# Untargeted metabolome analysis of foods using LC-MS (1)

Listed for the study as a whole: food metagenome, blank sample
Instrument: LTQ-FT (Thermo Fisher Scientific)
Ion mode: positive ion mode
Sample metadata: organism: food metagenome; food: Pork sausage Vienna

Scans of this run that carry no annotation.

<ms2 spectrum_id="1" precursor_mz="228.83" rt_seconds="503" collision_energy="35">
<mz_array>223.160 165.091 218.239 128.939 211.050 216.853 211.771 170.134 146.857 187.015</mz_array>
<intensity_array>100 7 4 4 4 4 3 3 2 2</intensity_array>
</ms2>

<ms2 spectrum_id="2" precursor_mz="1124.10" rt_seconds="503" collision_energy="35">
<mz_array>636.875</mz_array>
<intensity_array>100</intensity_array>
</ms2>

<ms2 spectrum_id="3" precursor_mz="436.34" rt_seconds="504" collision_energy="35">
<mz_array>391.196 395.230 390.464 427.676 417.665 377.997 279.053 399.961 404.914 370.249</mz_array>
<intensity_array>100 14 11 10 6 5 4 2 1 1</intensity_array>
</ms2>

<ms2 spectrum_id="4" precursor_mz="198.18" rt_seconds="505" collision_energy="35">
<mz_array>180.012 191.899 82.955 156.981 96.955 107.007 92.998 142.149 80.972 121.041</mz_array>
<intensity_array>100 93 91 86 75 66 55 51 37 35</intensity_array>
</ms2>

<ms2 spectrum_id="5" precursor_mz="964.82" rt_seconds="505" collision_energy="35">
<mz_array>939.332 877.417 929.482 415.433</mz_array>
<intensity_array>100 92 83 52</intensity_array>
</ms2>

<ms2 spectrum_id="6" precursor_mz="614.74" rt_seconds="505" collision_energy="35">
<mz_array>450.257 569.107 568.044 576.624 594.830 228.198 578.893</mz_array>
<intensity_array>100 47 36 19 15 10 7</intensity_array>
</ms2>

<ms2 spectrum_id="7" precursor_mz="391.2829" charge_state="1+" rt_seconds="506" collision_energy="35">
<mz_array>280.144 148.978 166.935 278.881 150.130 386.705 347.910 303.259 374.823 371.922</mz_array>
<intensity_array>100 72 55 29 28 27 21 19 14 13</intensity_array>
</ms2>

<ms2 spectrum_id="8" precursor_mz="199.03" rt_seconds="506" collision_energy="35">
<mz_array>157.962 181.072 143.150 110.970 121.122 114.116 127.101 97.104 140.048 122.077</mz_array>
<intensity_array>100 16 11 10 9 8 5 5 5 5</intensity_array>
</ms2>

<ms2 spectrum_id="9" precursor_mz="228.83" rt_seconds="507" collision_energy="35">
<mz_array>223.108 129.028 216.855 170.104 210.779 84.004 218.184 130.075 223.882 200.133</mz_array>
<intensity_array>100 3 2 2 2 2 2 2 2 1</intensity_array>
</ms2>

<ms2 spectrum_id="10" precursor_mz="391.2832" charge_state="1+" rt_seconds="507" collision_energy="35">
<mz_array>279.868 259.951 149.105 168.136 278.734</mz_array>
<intensity_array>100 97 49 20 8</intensity_array>
</ms2>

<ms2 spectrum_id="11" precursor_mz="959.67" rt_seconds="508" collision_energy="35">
<mz_array>429.332 912.904 939.629 302.027</mz_array>
<intensity_array>100 83 21 15</intensity_array>
</ms2>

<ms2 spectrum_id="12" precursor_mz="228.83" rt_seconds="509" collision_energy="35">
<mz_array>223.137 217.178 165.107 128.989 218.228 170.106 187.837 146.972 200.157 208.094</mz_array>
<intensity_array>100 10 8 5 5 4 2 2 2 1</intensity_array>
</ms2>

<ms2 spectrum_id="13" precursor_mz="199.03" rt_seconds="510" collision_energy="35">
<mz_array>157.984 193.159 180.897 111.034 128.061 96.912 82.943 100.014 97.925 81.081</mz_array>
<intensity_array>100 54 35 31 20 19 19 19 17 17</intensity_array>
</ms2>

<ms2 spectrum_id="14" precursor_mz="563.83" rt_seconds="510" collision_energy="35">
<mz_array>538.354 544.199 546.140 428.441 468.015 437.244 535.304 488.069 498.221 385.927</mz_array>
<intensity_array>100 14 13 10 9 8 7 5 2 2</intensity_array>
</ms2>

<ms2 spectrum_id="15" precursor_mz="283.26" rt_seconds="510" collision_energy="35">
<mz_array>265.157 241.885 247.240 276.836 270.868 237.023 240.864 263.029 134.996 95.015</mz_array>
<intensity_array>100 53 48 45 32 31 22 19 18 14</intensity_array>
</ms2>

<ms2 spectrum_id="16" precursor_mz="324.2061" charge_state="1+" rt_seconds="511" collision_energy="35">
<mz_array>268.245 212.123</mz_array>
<intensity_array>100 3</intensity_array>
</ms2>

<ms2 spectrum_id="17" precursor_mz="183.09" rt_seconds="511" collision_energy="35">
<mz_array>164.942 141.905 146.890 128.853 176.894 171.122 174.127 123.021</mz_array>
<intensity_array>100 77 54 10 4 1 1 1</intensity_array>
</ms2>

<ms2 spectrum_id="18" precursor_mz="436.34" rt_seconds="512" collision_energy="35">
<mz_array>391.045 428.039 166.930 279.098 395.025 419.059 424.254 235.232 408.668 259.868</mz_array>
<intensity_array>100 35 6 6 5 5 5 4 3 3</intensity_array>
</ms2>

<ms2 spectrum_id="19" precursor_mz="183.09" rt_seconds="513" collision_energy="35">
<mz_array>164.987 141.842 146.846 128.923 111.127 177.999 176.976</mz_array>
<intensity_array>100 81 52 10 3 3 2</intensity_array>
</ms2>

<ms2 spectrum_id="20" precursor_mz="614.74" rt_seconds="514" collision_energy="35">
<mz_array>603.241 572.975 523.309 498.743 597.472 526.733</mz_array>
<intensity_array>100 54 43 43 27 18</intensity_array>
</ms2>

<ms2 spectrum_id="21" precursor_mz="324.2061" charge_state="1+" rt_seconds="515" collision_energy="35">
<mz_array>268.157 212.139 278.841</mz_array>
<intensity_array>100 3 1</intensity_array>
</ms2>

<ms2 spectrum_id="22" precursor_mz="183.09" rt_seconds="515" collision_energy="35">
<mz_array>165.011 141.921 146.852 129.049 176.823 111.038 159.867</mz_array>
<intensity_array>100 51 44 7 4 1 1</intensity_array>
</ms2>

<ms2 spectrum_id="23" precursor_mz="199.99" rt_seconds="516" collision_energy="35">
<mz_array>158.987 194.218 125.105 182.009</mz_array>
<intensity_array>100 32 3 2</intensity_array>
</ms2>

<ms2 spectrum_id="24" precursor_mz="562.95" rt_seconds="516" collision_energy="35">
<mz_array>531.708 424.862 339.281 525.063 517.148</mz_array>
<intensity_array>100 87 81 42 34</intensity_array>
</ms2>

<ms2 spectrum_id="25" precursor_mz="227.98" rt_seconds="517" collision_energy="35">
<mz_array>186.883 210.059 182.051 198.148 126.013</mz_array>
<intensity_array>100 4 1 1 1</intensity_array>
</ms2>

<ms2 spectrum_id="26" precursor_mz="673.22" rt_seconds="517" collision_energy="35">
<mz_array>196.224 655.244</mz_array>
<intensity_array>100 75</intensity_array>
</ms2>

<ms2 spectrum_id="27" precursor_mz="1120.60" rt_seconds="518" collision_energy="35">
<mz_array>530.171</mz_array>
<intensity_array>100</intensity_array>
</ms2>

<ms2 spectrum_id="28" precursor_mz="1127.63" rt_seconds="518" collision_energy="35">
<mz_array>1039.026 557.007 792.355</mz_array>
<intensity_array>100 19 19</intensity_array>
</ms2>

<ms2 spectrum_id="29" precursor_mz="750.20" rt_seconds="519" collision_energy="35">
<mz_array>723.533 685.737 659.995 718.749 733.200 731.355 706.222 313.002 708.713</mz_array>
<intensity_array>100 76 59 45 41 38 13 6 4</intensity_array>
</ms2>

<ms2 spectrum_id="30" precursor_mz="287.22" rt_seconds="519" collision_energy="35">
<mz_array>281.129 269.147 245.917 278.692 182.976 142.944 277.947 257.915 225.212 153.039</mz_array>
<intensity_array>100 67 35 35 28 20 19 13 9 9</intensity_array>
</ms2>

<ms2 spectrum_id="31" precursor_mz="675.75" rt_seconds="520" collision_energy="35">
<mz_array>612.017 422.161 605.254 637.128 579.359</mz_array>
<intensity_array>100 84 54 37 21</intensity_array>
</ms2>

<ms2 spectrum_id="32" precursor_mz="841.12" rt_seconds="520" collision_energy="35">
<mz_array>832.297 568.724 713.154 777.512</mz_array>
<intensity_array>100 54 24 14</intensity_array>
</ms2>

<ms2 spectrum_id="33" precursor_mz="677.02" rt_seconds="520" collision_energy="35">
<mz_array>619.060 579.322</mz_array>
<intensity_array>100 43</intensity_array>
</ms2>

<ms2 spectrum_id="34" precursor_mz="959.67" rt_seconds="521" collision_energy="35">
<mz_array>924.478 875.334</mz_array>
<intensity_array>100 30</intensity_array>
</ms2>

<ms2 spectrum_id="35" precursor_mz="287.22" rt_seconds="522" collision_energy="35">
<mz_array>269.183 276.103 243.044 246.071 240.807 277.989 171.097 225.062 129.954</mz_array>
<intensity_array>100 88 64 64 50 39 24 21 9</intensity_array>
</ms2>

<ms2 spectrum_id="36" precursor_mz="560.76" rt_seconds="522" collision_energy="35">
<mz_array>516.376 276.071 398.002 514.953 462.342 457.296</mz_array>
<intensity_array>100 97 45 31 24 22</intensity_array>
</ms2>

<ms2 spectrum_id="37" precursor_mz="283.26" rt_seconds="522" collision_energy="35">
<mz_array>265.281 236.993 213.158 271.121 241.884 151.187 207.229 171.079 154.952 149.008</mz_array>
<intensity_array>100 58 34 26 17 7 7 7 6 6</intensity_array>
</ms2>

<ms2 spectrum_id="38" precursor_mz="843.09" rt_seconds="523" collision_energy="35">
<mz_array>824.239 596.498 825.479 537.507 228.168</mz_array>
<intensity_array>100 81 77 31 26</intensity_array>
</ms2>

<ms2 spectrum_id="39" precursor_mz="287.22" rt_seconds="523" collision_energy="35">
<mz_array>275.835 269.132 199.081 245.994 225.000 124.923 251.268 259.832 277.752 240.112</mz_array>
<intensity_array>100 77 72 52 43 43 38 37 32 29</intensity_array>
</ms2>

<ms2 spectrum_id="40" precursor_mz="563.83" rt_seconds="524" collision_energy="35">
<mz_array>367.112 539.888 505.041 309.698 555.568 546.444 476.548 550.382 450.093 561.833</mz_array>
<intensity_array>100 60 41 36 35 21 21 18 15 15</intensity_array>
</ms2>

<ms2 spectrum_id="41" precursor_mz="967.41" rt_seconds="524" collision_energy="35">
<mz_array>418.910 893.548</mz_array>
<intensity_array>100 87</intensity_array>
</ms2>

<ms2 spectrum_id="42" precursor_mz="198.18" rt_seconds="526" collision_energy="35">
<mz_array>107.024 124.986 180.026 128.148 96.915 142.164 181.133 113.976 82.874 163.034</mz_array>
<intensity_array>100 94 82 71 48 40 39 37 26 25</intensity_array>
</ms2>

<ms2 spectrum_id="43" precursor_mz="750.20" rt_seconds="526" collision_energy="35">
<mz_array>731.965 703.767 605.161 708.641</mz_array>
<intensity_array>100 96 88 55</intensity_array>
</ms2>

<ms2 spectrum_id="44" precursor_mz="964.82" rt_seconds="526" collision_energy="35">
<mz_array>767.808 909.930</mz_array>
<intensity_array>100 48</intensity_array>
</ms2>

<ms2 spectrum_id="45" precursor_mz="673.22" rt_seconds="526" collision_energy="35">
<mz_array>664.824 626.701 577.403 176.894 632.619</mz_array>
<intensity_array>100 35 21 16 13</intensity_array>
</ms2>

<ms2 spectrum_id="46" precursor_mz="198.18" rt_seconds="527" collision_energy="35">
<mz_array>192.232 93.049 135.007 81.085 110.910 100.105 79.020</mz_array>
<intensity_array>100 86 66 43 31 16 12</intensity_array>
</ms2>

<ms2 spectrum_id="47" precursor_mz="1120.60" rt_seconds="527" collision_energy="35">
<mz_array>388.130 951.715</mz_array>
<intensity_array>100 77</intensity_array>
</ms2>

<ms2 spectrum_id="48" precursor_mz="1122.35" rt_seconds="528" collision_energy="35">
<mz_array>990.198 890.044 989.547 991.159 789.490 1028.483 678.087 878.155 778.240 878.839</mz_array>
<intensity_array>100 35 30 27 25 14 13 12 8 7</intensity_array>
</ms2>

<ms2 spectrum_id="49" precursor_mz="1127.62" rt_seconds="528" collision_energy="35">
<mz_array>449.310 935.563</mz_array>
<intensity_array>100 30</intensity_array>
</ms2>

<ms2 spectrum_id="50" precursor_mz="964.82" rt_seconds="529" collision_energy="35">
<mz_array>337.637 313.143 587.723 854.711</mz_array>
<intensity_array>100 98 84 41</intensity_array>
</ms2>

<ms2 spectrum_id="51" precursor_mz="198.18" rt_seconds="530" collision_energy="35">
<mz_array>156.832 82.882 96.914 179.935 99.938 121.009 107.058 94.930 81.012 113.978</mz_array>
<intensity_array>100 53 38 38 35 33 30 23 20 17</intensity_array>
</ms2>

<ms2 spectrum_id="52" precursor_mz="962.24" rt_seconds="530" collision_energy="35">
<mz_array>892.696 638.047 944.630</mz_array>
<intensity_array>100 43 11</intensity_array>
</ms2>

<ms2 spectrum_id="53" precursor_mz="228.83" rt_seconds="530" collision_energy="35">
<mz_array>223.245 217.246 165.107 218.188 129.033 170.133 186.878 200.115 83.915 146.979</mz_array>
<intensity_array>100 10 7 6 5 3 2 2 2 2</intensity_array>
</ms2>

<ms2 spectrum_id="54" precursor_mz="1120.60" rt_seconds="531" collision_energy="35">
<mz_array>990.170 773.904 757.986 356.399</mz_array>
<intensity_array>100 73 68 40</intensity_array>
</ms2>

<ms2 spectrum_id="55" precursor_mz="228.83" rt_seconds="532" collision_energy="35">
<mz_array>223.124 217.277 165.144 218.117 170.041 129.056 211.029 147.119 84.012 187.907</mz_array>
<intensity_array>100 7 5 4 3 3 3 2 1 1</intensity_array>
</ms2>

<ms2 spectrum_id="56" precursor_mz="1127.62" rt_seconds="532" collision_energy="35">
<mz_array>1114.039 725.916</mz_array>
<intensity_array>100 22</intensity_array>
</ms2>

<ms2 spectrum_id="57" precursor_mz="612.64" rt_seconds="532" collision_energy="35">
<mz_array>576.232 596.516 482.418 313.098 409.230 532.138 483.362 590.571 354.850 391.943</mz_array>
<intensity_array>100 49 42 39 30 18 14 13 11 6</intensity_array>
</ms2>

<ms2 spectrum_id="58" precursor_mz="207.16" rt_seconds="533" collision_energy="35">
<mz_array>151.077 145.019 132.943 189.006 128.950 84.019 146.944 161.119 195.905 163.121</mz_array>
<intensity_array>100 51 46 38 4 3 3 2 2 2</intensity_array>
</ms2>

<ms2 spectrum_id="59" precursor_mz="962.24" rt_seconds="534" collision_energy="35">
<mz_array>925.839 903.054 572.540 793.499</mz_array>
<intensity_array>100 59 19 14</intensity_array>
</ms2>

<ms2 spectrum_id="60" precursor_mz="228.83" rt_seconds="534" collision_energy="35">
<mz_array>223.112 217.092 165.053 210.999 129.025 218.093 187.983 170.106 200.244 83.901</mz_array>
<intensity_array>100 7 3 3 3 3 2 2 1 1</intensity_array>
</ms2>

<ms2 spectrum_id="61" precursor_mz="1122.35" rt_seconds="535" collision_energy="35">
<mz_array>990.108 890.152 798.165 991.104 666.307 655.278 777.839 1007.955 685.101</mz_array>
<intensity_array>100 31 24 24 20 11 10 8 5</intensity_array>
</ms2>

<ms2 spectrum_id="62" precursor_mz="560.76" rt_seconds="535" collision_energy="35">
<mz_array>381.162 551.607 398.248 330.338 541.343 542.430 475.557 550.901 496.562 386.081</mz_array>
<intensity_array>100 100 73 56 48 47 47 42 40 39</intensity_array>
</ms2>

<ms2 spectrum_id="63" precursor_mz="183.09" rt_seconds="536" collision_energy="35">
<mz_array>164.938 141.886 146.878 128.850 177.923</mz_array>
<intensity_array>100 66 43 6 1</intensity_array>
</ms2>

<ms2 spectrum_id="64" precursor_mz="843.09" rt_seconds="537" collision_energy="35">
<mz_array>682.503 504.723 735.280 667.131 814.547</mz_array>
<intensity_array>100 36 35 26 24</intensity_array>
</ms2>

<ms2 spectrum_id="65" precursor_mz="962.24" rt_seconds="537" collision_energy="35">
<mz_array>533.544 527.629 925.770</mz_array>
<intensity_array>100 54 35</intensity_array>
</ms2>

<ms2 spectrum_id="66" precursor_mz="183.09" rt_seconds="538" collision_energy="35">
<mz_array>164.975 141.831 146.885 128.998 177.058 138.908 171.148 159.799 163.075 86.961</mz_array>
<intensity_array>100 79 48 10 7 3 2 1 1 1</intensity_array>
</ms2>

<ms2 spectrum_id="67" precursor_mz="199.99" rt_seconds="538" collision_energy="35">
<mz_array>158.892 194.145 102.240 140.234 175.959 139.240</mz_array>
<intensity_array>100 11 3 2 1 1</intensity_array>
</ms2>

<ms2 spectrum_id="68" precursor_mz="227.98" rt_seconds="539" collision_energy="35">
<mz_array>186.923 169.016 210.243 207.261 141.004 216.834 109.058 185.036 141.877 191.140</mz_array>
<intensity_array>100 4 3 3 3 2 2 1 1 1</intensity_array>
</ms2>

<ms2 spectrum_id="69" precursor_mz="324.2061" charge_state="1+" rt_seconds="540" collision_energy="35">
<mz_array>268.231 212.181 312.327 306.351 315.304</mz_array>
<intensity_array>100 3 2 1 1</intensity_array>
</ms2>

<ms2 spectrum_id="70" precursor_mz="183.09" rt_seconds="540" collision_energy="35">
<mz_array>164.928 141.939 146.869 128.928 177.162 110.947 68.899 122.892</mz_array>
<intensity_array>100 84 53 11 5 2 1 1</intensity_array>
</ms2>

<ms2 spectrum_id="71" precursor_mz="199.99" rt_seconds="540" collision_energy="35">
<mz_array>158.816 194.064 190.892 182.081 110.091 185.963 177.052 129.963 169.989</mz_array>
<intensity_array>100 10 10 10 6 5 5 1 1</intensity_array>
</ms2>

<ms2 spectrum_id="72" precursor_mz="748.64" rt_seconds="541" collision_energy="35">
<mz_array>707.667 445.115 712.281 273.990</mz_array>
<intensity_array>100 87 74 24</intensity_array>
</ms2>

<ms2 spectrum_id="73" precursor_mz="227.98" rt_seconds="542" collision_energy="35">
<mz_array>186.902 169.030 189.866 210.098 205.202 219.169 164.205 200.196 165.155</mz_array>
<intensity_array>100 5 3 3 2 2 1 1 1</intensity_array>
</ms2>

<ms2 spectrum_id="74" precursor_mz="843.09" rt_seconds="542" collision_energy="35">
<mz_array>745.141 824.895 309.086 825.939</mz_array>
<intensity_array>100 83 36 22</intensity_array>
</ms2>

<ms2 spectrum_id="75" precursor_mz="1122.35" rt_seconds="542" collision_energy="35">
<mz_array>990.123 877.932 458.005 475.446 890.362 971.396 991.547 758.267 766.370</mz_array>
<intensity_array>100 25 18 16 13 10 6 6 4</intensity_array>
</ms2>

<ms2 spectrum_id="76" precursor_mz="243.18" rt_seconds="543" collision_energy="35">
<mz_array>234.238 169.093 128.975 202.015 147.170</mz_array>
<intensity_array>100 3 2 2 1</intensity_array>
</ms2>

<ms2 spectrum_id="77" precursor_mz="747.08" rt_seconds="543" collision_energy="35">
<mz_array>696.468 719.792</mz_array>
<intensity_array>100 93</intensity_array>
</ms2>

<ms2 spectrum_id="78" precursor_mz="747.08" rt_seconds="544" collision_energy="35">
<mz_array>549.308</mz_array>
<intensity_array>100</intensity_array>
</ms2>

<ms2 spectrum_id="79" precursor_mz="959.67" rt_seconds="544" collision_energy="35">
<mz_array>918.004 539.656 389.418</mz_array>
<intensity_array>100 19 18</intensity_array>
</ms2>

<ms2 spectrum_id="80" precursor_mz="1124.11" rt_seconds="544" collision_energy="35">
<mz_array>592.947 892.044 772.222 992.032 1026.329</mz_array>
<intensity_array>100 51 37 35 12</intensity_array>
</ms2>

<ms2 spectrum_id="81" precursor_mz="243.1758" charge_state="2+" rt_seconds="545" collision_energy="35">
<mz_array>234.274 339.309 357.252 129.082 169.118 257.313 225.804 147.010 235.163 130.124</mz_array>
<intensity_array>100 10 7 4 4 3 3 1 1 1</intensity_array>
</ms2>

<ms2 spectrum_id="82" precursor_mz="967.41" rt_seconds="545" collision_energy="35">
<mz_array>420.686 337.289 427.492</mz_array>
<intensity_array>100 19 17</intensity_array>
</ms2>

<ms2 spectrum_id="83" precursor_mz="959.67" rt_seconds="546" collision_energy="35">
<mz_array>913.754 293.531 345.503</mz_array>
<intensity_array>100 38 21</intensity_array>
</ms2>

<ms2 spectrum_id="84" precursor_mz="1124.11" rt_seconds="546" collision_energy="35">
<mz_array>346.163 1063.745</mz_array>
<intensity_array>100 43</intensity_array>
</ms2>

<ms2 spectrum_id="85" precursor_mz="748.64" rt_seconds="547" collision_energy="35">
<mz_array>603.686 570.125 601.975 490.195</mz_array>
<intensity_array>100 25 18 10</intensity_array>
</ms2>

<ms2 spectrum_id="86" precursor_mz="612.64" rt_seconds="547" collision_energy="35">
<mz_array>576.607 591.902 596.174 585.424 603.492 566.000 530.537 592.688 339.277 531.220</mz_array>
<intensity_array>100 49 37 30 28 25 17 12 11 7</intensity_array>
</ms2>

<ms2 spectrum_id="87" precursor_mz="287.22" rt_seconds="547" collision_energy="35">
<mz_array>281.192 269.066 272.191 198.918 243.064 277.736 245.092 276.095 229.223 225.147</mz_array>
<intensity_array>100 48 47 46 34 30 22 22 21 18</intensity_array>
</ms2>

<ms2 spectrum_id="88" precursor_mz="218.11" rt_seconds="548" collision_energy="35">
<mz_array>195.154 180.182 176.854 137.952 206.127 211.832 192.145 183.215 201.179 109.843</mz_array>
<intensity_array>100 94 92 60 41 31 25 24 20 20</intensity_array>
</ms2>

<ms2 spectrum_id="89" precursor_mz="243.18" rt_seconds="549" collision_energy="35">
<mz_array>234.261 169.103 128.896 147.012 237.067 129.973 228.285 226.221</mz_array>
<intensity_array>100 5 4 2 2 2 1 1</intensity_array>
</ms2>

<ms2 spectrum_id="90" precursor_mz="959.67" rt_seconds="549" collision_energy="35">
<mz_array>474.634 294.650 841.797</mz_array>
<intensity_array>100 81 40</intensity_array>
</ms2>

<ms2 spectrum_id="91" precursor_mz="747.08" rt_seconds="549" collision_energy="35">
<mz_array>546.404 634.190</mz_array>
<intensity_array>100 89</intensity_array>
</ms2>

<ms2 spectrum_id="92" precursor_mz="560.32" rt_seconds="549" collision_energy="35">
<mz_array>524.005 524.736 540.480 512.434 550.831 470.564 518.844 549.887 490.769</mz_array>
<intensity_array>100 89 42 32 29 23 22 21 12</intensity_array>
</ms2>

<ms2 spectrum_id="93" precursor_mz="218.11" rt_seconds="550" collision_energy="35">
<mz_array>210.161 200.774 195.232 180.005 206.881 176.972 171.973 192.218 180.896 159.985</mz_array>
<intensity_array>100 59 29 17 8 6 4 3 3 1</intensity_array>
</ms2>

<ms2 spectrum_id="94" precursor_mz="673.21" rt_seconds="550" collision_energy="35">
<mz_array>637.336</mz_array>
<intensity_array>100</intensity_array>
</ms2>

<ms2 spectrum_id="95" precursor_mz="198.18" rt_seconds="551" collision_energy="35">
<mz_array>96.965 156.904 179.984 94.956 82.981 111.019 121.093 151.945 81.001 156.026</mz_array>
<intensity_array>100 97 59 47 45 45 40 34 32 31</intensity_array>
</ms2>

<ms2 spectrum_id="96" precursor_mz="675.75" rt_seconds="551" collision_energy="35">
<mz_array>279.272 585.235 400.069 617.682 456.036 525.293</mz_array>
<intensity_array>100 60 46 38 34 26</intensity_array>
</ms2>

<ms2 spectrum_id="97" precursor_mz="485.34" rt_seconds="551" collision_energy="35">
<mz_array>357.312 339.262 426.358 466.834 386.326 325.221 355.425 240.017 151.889 467.461</mz_array>
<intensity_array>100 49 40 22 13 8 7 6 5 5</intensity_array>
</ms2>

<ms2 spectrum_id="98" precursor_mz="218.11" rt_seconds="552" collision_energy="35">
<mz_array>210.157 195.188 180.153 176.785 201.152 109.991 192.024 137.922 190.954 156.112</mz_array>
<intensity_array>100 15 10 4 3 3 3 2 2 2</intensity_array>
</ms2>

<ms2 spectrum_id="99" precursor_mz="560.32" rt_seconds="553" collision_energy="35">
<mz_array>524.008 536.518 506.407 528.873 413.333 513.849 488.383 504.453 189.974 344.313</mz_array>
<intensity_array>100 36 30 27 25 21 19 17 13 12</intensity_array>
</ms2>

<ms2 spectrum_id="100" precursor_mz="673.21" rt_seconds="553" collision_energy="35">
<mz_array>655.194 664.550 552.964 637.129</mz_array>
<intensity_array>100 91 42 16</intensity_array>
</ms2>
